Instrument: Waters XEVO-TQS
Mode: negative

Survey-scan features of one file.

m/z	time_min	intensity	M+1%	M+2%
212.902	8.67	1.6e7	-	-
324.961	8.70	1.3e8	-	-
410.249	8.70	1.7e7	-	-
410.185	8.70	1.7e7	-	-
311.002	8.73	1.3e8	-	-
311.130	8.73	1.3e8	-	-
311.066	8.73	1.3e8	-	-
325.345	8.73	1.3e8	-	-
324.897	8.73	1.3e8	-	-
324.833	8.73	1.3e8	-	-
168.588	8.73	7.9e7	-	-
168.395	8.73	1.6e7	-	-
409.993	8.73	1.6e7	-	-
310.938	8.77	1.3e8	-	-
325.473	8.77	1.3e8	-	-
169.036	8.77	1.1e8	-	-
169.100	8.77	1.0e8	-	-
168.844	8.77	1.0e8	-	-
169.228	8.77	9.8e7	-	-
169.292	8.77	8.9e7	-	-
212.774	8.77	1.5e7	-	-
341.353	8.77	1.5e7	-	-
396.098	8.77	1.4e7	-	-
311.386	8.80	1.3e8	-	-
311.258	8.80	1.3e8	-	-
324.769	8.80	1.3e8	-	-
325.537	8.80	1.3e8	-	-
313.115	8.80	2.0e7	-	-
327.458	8.80	1.9e7	-	-
395.906	8.80	1.5e7	-	-
410.505	8.80	1.4e7	-	-
311.450	8.84	1.3e8	-	-
311.322	8.84	1.3e8	-	-
296.915	8.84	7.9e7	-	-
61.509	8.84	4.8e7	-	-
339.880	8.84	4.4e7	-	-
326.882	8.84	2.7e7	-	-
313.243	8.84	2.1e7	-	-
313.371	8.84	1.8e7	-	-
410.377	8.84	1.8e7	-	-
297.940	8.84	1.7e7	-	-
310.874	8.87	1.3e8	-	-
168.652	8.87	9.1e7	-	-
61.765	8.87	8.3e7	-	-
62.149	8.87	7.5e7	-	-
312.987	8.87	2.1e7	-	-
169.548	8.87	1.7e7	-	-
409.864	8.87	1.5e7	-	-
169.164	8.90	1.0e8	-	-
168.780	8.90	9.9e7	-	-
168.716	8.90	9.4e7	-	-
296.979	8.90	8.4e7	-	-
136.119	8.90	7.7e7	-	-
136.055	8.90	7.5e7	-	-
136.247	8.90	6.1e7	-	-
62.277	8.90	5.2e7	-	-
312.539	8.90	4.3e7	-	-
312.667	8.90	3.5e7	-	-
61.445	8.90	3.3e7	-	-
62.341	8.90	2.9e7	-	-
340.521	8.90	2.9e7	-	-
340.585	8.90	2.9e7	-	-
312.859	8.90	2.2e7	-	-
340.841	8.90	2.0e7	-	-
297.876	8.90	2.0e7	-	-
313.435	8.90	1.8e7	-	-
409.929	8.90	1.7e7	-	-
247.673	8.90	1.6e7	-	-
61.829	8.94	8.2e7	-	-
297.299	8.94	7.6e7	-	-
311.835	8.94	6.3e7	-	-
297.491	8.94	6.0e7	-	-
312.219	8.94	5.4e7	-	-
312.027	8.94	5.1e7	-	-
312.091	8.94	5.0e7	-	-
312.347	8.94	4.7e7	-	-
312.475	8.94	4.3e7	-	-
340.201	8.94	3.9e7	-	-
312.603	8.94	3.7e7	-	-
340.457	8.94	3.3e7	-	-
326.818	8.94	3.0e7	-	-
340.649	8.94	2.9e7	-	-
312.731	8.94	2.9e7	-	-
310.554	8.94	2.7e7	-	-
313.051	8.94	2.1e7	-	-
341.033	8.94	1.9e7	-	-
313.307	8.94	1.9e7	-	-
327.522	8.94	1.8e7	-	-
298.068	8.94	1.7e7	-	-
61.381	8.94	1.7e7	-	-
298.132	8.94	1.7e7	-	-
298.260	8.94	1.7e7	-	-
341.097	8.94	1.6e7	-	-
310.810	8.97	1.3e8	-	-
324.705	8.97	1.3e8	-	-
325.601	8.97	1.3e8	-	-
339.112	8.97	1.3e8	-	-
339.176	8.97	1.3e8	-	-
339.240	8.97	1.3e8	-	-
339.304	8.97	1.3e8	-	-
339.368	8.97	1.3e8	-	-
325.730	8.97	1.3e8	-	-
338.792	8.97	1.2e8	-	-
168.972	8.97	1.1e8	-	-
324.641	8.97	1.1e8	-	-
325.794	8.97	1.0e8	-	-
325.858	8.97	8.5e7	-	-
61.957	8.97	8.3e7	-	-
297.043	8.97	7.9e7	-	-
62.085	8.97	7.6e7	-	-
297.171	8.97	7.6e7	-	-
297.363	8.97	7.5e7	-	-
326.050	8.97	7.5e7	-	-
325.986	8.97	7.1e7	-	-
326.242	8.97	7.0e7	-	-
326.114	8.97	6.5e7	-	-
326.306	8.97	6.2e7	-	-
326.434	8.97	6.1e7	-	-
326.370	8.97	5.7e7	-	-
136.311	8.97	5.5e7	-	-
326.498	8.97	5.5e7	-	-
326.562	8.97	5.3e7	-	-
326.626	8.97	5.3e7	-	-
339.816	8.97	5.2e7	-	-
135.479	8.97	4.4e7	-	-
339.944	8.97	4.3e7	-	-
340.008	8.97	3.8e7	-	-
340.393	8.97	3.6e7	-	-
340.329	8.97	3.6e7	-	-
326.754	8.97	3.5e7	-	-
326.946	8.97	2.8e7	-	-
327.138	8.97	2.6e7	-	-
327.010	8.97	2.6e7	-	-
327.202	8.97	2.5e7	-	-
327.266	8.97	2.3e7	-	-
296.595	8.97	2.2e7	-	-
312.923	8.97	2.2e7	-	-
327.330	8.97	2.2e7	-	-
298.324	8.97	1.8e7	-	-
341.225	8.97	1.8e7	-	-
341.161	8.97	1.5e7	-	-
395.970	8.97	1.5e7	-	-
341.417	8.97	1.4e7	-	-
310.746	9.01	1.3e8	-	-
311.515	9.01	1.3e8	-	-
310.682	9.01	1.3e8	-	-
339.432	9.01	1.3e8	-	-
339.496	9.01	1.2e8	-	-
311.707	9.01	1.1e8	-	-
168.908	9.01	1.1e8	-	-
338.728	9.01	1.1e8	-	-
310.618	9.01	8.8e7	-	-
135.991	9.01	8.6e7	-	-
135.927	9.01	7.8e7	-	-
135.863	9.01	7.6e7	-	-
135.735	9.01	7.5e7	-	-
135.799	9.01	7.4e7	-	-
169.356	9.01	7.1e7	-	-
135.671	9.01	7.0e7	-	-
297.427	9.01	6.9e7	-	-
136.183	9.01	6.8e7	-	-
135.607	9.01	6.5e7	-	-
338.664	9.01	6.1e7	-	-
135.543	9.01	5.4e7	-	-
169.420	9.01	4.9e7	-	-
312.411	9.01	4.8e7	-	-
312.283	9.01	4.7e7	-	-
296.659	9.01	4.4e7	-	-
168.460	9.01	4.4e7	-	-
326.690	9.01	4.3e7	-	-
324.577	9.01	4.2e7	-	-
340.265	9.01	3.7e7	-	-
340.072	9.01	3.6e7	-	-
135.415	9.01	2.5e7	-	-
327.394	9.01	2.2e7	-	-
247.609	9.01	1.5e7	-	-
313.499	9.01	1.4e7	-	-
311.579	9.04	1.3e8	-	-
338.920	9.04	1.3e8	-	-
338.856	9.04	1.3e8	-	-
311.643	9.04	1.3e8	-	-
339.560	9.04	1.2e8	-	-
339.624	9.04	1.1e8	-	-
339.688	9.04	9.0e7	-	-
297.107	9.04	8.1e7	-	-
62.021	9.04	8.0e7	-	-
297.235	9.04	7.9e7	-	-
311.771	9.04	7.8e7	-	-
296.851	9.04	7.6e7	-	-
296.787	9.04	7.0e7	-	-
326.178	9.04	6.1e7	-	-
297.555	9.04	5.5e7	-	-
311.899	9.04	5.4e7	-	-
311.963	9.04	5.2e7	-	-
297.619	9.04	4.6e7	-	-
136.375	9.04	4.2e7	-	-
297.684	9.04	3.9e7	-	-
340.137	9.04	3.7e7	-	-
338.600	9.04	2.7e7	-	-
136.439	9.04	2.7e7	-	-
